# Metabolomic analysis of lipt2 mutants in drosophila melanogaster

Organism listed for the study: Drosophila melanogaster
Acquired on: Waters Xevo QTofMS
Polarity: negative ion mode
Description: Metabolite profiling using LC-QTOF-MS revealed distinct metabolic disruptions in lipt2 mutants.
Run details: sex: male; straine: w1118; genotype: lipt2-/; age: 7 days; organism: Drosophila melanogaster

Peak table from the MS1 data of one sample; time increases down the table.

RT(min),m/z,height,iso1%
2.89,134.894,2.1e1,-
2.90,127.003,2.3e1,-
2.90,102.954,5.1e0,-
2.91,134.045,2.9e1,-
2.92,481.004,1.5e1,-
2.92,89.021,4.1e0,-
2.94,194.945,6.1e0,-
2.94,69.009,6.1e0,-
2.94,394.967,5.9e0,-
2.95,174.828,2.5e1,-
2.95,202.093,1.8e1,-
2.96,114.051,7.1e0,-
2.96,124.015,7.1e0,-
2.96,249.030,6.1e0,-
2.97,99.009,2.0e1,-
2.97,295.163,8.1e0,-
2.97,197.807,6.1e0,-
2.97,92.930,3.0e0,-
2.97,174.106,3.0e0,-
2.98,168.839,1.9e1,-
2.98,231.979,9.7e0,-
2.99,119.033,1.5e1,-
2.99,224.980,4.3e0,-
2.99,170.895,4.1e0,-
3.02,245.045,1.3e1,-
3.03,128.960,1.4e1,-
3.03,142.020,4.7e0,-
3.03,91.005,3.0e0,-
3.03,322.963,3.0e0,-
3.05,242.956,7.1e0,-
3.05,125.041,4.1e0,-
3.06,144.976,6.1e0,-
3.06,78.959,5.1e0,-
3.08,181.070,9.9e0,-
3.08,116.925,5.1e0,-
3.11,92.928,1.1e1,-
3.12,87.008,3.0e0,-
3.13,102.958,7.5e0,-
3.13,144.971,6.7e0,-
3.15,111.006,2.2e1,-
3.15,210.984,2.1e1,-
3.15,89.025,7.1e0,-
3.15,114.056,6.1e0,-
3.17,175.018,1.6e1,-
3.17,174.008,1.4e1,-
3.17,60.019,5.1e0,-
3.18,85.031,6.1e0,-
3.18,101.026,4.0e0,-
3.20,244.970,6.1e0,-
3.20,94.928,6.1e0,-
3.22,110.899,2.6e1,-
3.22,210.986,1.2e1,-
3.23,168.836,1.0e1,-
3.24,142.015,9.1e0,-
3.25,158.990,2.7e1,-
3.25,80.976,1.7e1,-
3.25,157.997,1.2e1,-
3.25,174.830,4.1e0,-
3.26,108.903,2.7e1,-
3.26,132.948,2.2e1,-
3.26,192.961,1.0e1,-
3.26,210.978,9.1e0,-
3.26,120.930,5.1e0,-
3.26,242.964,5.1e0,-
3.26,408.876,5.1e0,-
3.27,202.987,1.6e1,-
3.27,260.029,1.5e1,-
3.27,74.941,1.4e1,-
3.29,92.931,1.0e1,-
3.29,60.016,4.1e0,-
3.30,261.027,6.1e0,-
3.30,89.030,4.1e0,-
3.31,170.832,1.8e1,-
3.31,162.039,1.1e1,-
3.31,266.961,6.1e0,-
3.32,80.973,1.5e1,-
3.32,136.889,1.2e1,-
3.32,114.058,4.0e0,-
3.34,431.027,2.8e1,-
3.34,456.905,1.2e1,-
3.34,168.835,1.0e1,-
3.34,762.955,9.1e0,-
3.34,156.093,5.1e0,-
3.36,136.893,1.2e1,-
3.36,454.906,1.1e1,-
3.36,687.052,1.1e1,-
3.36,171.755,8.1e0,-
3.37,408.090,2.0e1,-
3.37,382.982,1.3e1,-
3.37,101.025,7.7e0,-
3.37,114.897,5.1e0,-
3.37,179.059,3.0e0,-
3.38,253.007,2.9e1,-
3.38,590.941,1.7e1,-
3.38,87.008,1.0e1,-
3.38,101.032,5.1e0,-
3.38,115.008,4.1e0,-
3.39,172.836,1.8e1,-
3.39,87.013,8.1e0,-
3.39,137.893,6.7e0,-
3.40,118.922,2.7e1,-
3.40,294.158,6.9e0,-
3.40,366.945,5.3e0,-
3.41,181.070,1.2e1,-
3.45,134.942,1.0e1,-
3.45,94.926,4.1e0,-
3.46,116.972,1.4e1,-
3.46,118.969,7.1e0,-
3.47,103.005,2.6e1,-
3.47,183.010,1.3e1,-
3.50,108.901,2.4e1,-
3.50,170.833,1.7e1,-
3.51,102.956,8.1e0,-
3.51,242.966,6.1e0,-
3.51,199.803,5.1e0,-
3.52,144.976,7.1e0,-
3.52,174.116,4.1e0,-
3.53,156.099,7.1e0,-
3.53,143.980,2.0e0,-
3.54,181.065,9.1e0,-
3.55,116.976,1.7e1,-
3.57,101.028,7.0e0,-
3.57,125.042,4.1e0,-
3.57,197.028,4.1e0,-
3.58,219.046,1.2e1,-
3.58,74.942,8.2e0,-
3.58,116.928,7.6e0,-
3.58,160.932,5.3e0,-
3.59,96.970,1.5e1,-
3.59,170.831,1.4e1,-
3.59,120.930,7.1e0,-
3.59,94.926,6.1e0,-
3.62,125.874,5.0e0,-
3.64,195.806,1.8e1,-
3.64,124.998,1.5e1,-
3.65,197.809,2.5e1,-
3.65,164.951,1.8e1,-
3.65,89.816,4.0e0,-
3.65,125.049,2.7e0,-
3.66,146.983,1.7e1,-
3.66,199.803,1.2e1,-
3.67,197.804,1.8e1,-
3.68,157.994,1.8e1,-
3.68,134.943,1.6e1,-
3.68,183.015,6.1e0,-
3.68,332.951,3.0e0,-
3.69,134.897,9.1e0,-
3.69,115.020,4.1e0,-
3.69,102.957,4.1e0,-
3.71,96.967,1.1e1,-
3.72,142.021,1.3e1,-
3.73,219.048,7.1e0,-
3.74,341.001,2.5e1,-
3.74,305.049,2.3e1,-
3.74,171.007,1.7e1,-
3.74,172.830,1.6e1,-
3.74,571.144,6.8e0,-
3.75,170.836,1.9e1,-
3.75,128.958,1.2e1,-
3.75,92.928,1.0e1,-
3.76,75.010,3.0e0,-
3.78,174.826,8.3e0,-
3.78,254.967,6.1e0,-
3.78,109.044,4.1e0,-
3.79,190.052,2.5e1,-
3.79,168.835,1.3e1,-
3.79,192.880,3.0e0,-
3.79,232.979,2.0e0,-
3.79,180.853,2.0e0,-
3.80,202.985,1.8e1,-
3.80,120.927,6.1e0,-
3.82,110.901,1.7e1,-
3.82,118.971,6.4e0,-
3.83,174.113,5.1e0,-
3.83,60.019,4.1e0,-
3.85,112.986,1.3e1,-
3.85,128.962,1.2e1,-
3.85,116.925,5.2e0,-
3.86,61.987,7.1e0,-
3.87,157.993,1.6e1,-
3.87,172.832,1.4e1,-
3.87,144.973,1.0e1,-
3.87,112.896,7.1e0,-
3.87,97.965,5.2e0,-
3.87,61.022,2.0e0,-
3.88,174.823,8.1e0,-
3.89,92.929,1.5e1,-
3.89,181.071,9.1e0,-
3.89,96.971,8.8e0,-
3.89,226.988,3.7e0,-
3.92,202.093,2.1e1,-
3.92,157.997,1.6e1,-
3.93,116.973,1.8e1,-
3.94,102.959,1.0e1,-
3.96,170.832,1.4e1,-
3.97,128.958,1.2e1,-
3.97,162.970,2.0e0,-
3.99,110.900,2.6e1,-
3.99,60.022,6.0e0,-
4.00,195.811,8.1e0,-
